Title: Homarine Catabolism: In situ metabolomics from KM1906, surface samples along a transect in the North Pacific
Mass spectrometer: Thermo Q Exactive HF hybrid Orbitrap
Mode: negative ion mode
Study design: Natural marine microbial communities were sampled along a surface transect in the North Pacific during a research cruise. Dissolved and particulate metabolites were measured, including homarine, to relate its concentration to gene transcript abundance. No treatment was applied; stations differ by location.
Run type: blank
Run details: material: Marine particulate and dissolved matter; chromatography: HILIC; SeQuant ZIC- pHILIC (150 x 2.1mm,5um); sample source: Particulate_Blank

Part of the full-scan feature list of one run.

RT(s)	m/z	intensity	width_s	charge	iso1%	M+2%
370	336.899	1.5e5	29	-	-	-
370	241.217	7.6e4	46	-	-	-
370	75.993	5.9e4	13	-	-	-
371	198.954	8.9e4	83	-	-	-
371	201.113	8.3e4	83	-	-	-
371	117.055	6.4e4	53	-	-	-
371	117.928	5.6e4	35	-	-	-
372	61.017	1.4e5	5	-	-	-
372	151.039	5.4e4	19	-	-	-
373	132.056	2.5e5	7	-	-	-
373	82.040	2.5e5	8	-	-	-
373	82.029	2.2e5	4	-	-	-
373	114.935	2.1e5	8	-	-	-
373	145.051	2.1e5	4	-	-	-
373	68.013	1.9e5	6	-	-	-
373	92.024	1.5e5	9	-	-	-
373	150.066	1.5e5	5	-	-	-
373	65.997	1.5e5	6	-	-	-
373	65.013	1.5e5	7	-	-	-
373	120.056	1.3e5	8	-	-	-
373	163.062	1.3e5	6	-	-	-
373	148.051	1.3e5	3	-	-	-
373	95.024	1.2e5	5	-	-	-
373	134.035	1.1e5	7	-	-	-
373	121.051	9.7e4	10	-	-	-
373	105.045	9.3e4	9	-	-	-
374	171.102	1.1e5	12	-	-	-
374	136.050	8.8e4	7	-	-	-
374	123.972	4.9e4	14	-	-	-
376	143.070	5.6e4	5	-	-	-
377	311.902	5.6e4	7	-	-	-
378	209.934	4.4e4	6	-	-	-
379	227.068	1.1e5	24	-	-	-
379	411.089	9.0e4	94	-	-	-
380	335.903	4.3e4	9	-	-	-
381	414.875	6.1e4	14	-	-	-
381	212.937	5.8e4	7	-	-	-
381	159.011	4.9e4	10	-	-	-
382	78.918	6.3e4	6	-	-	-
384	61.001	2.0e5	38	-	-	-
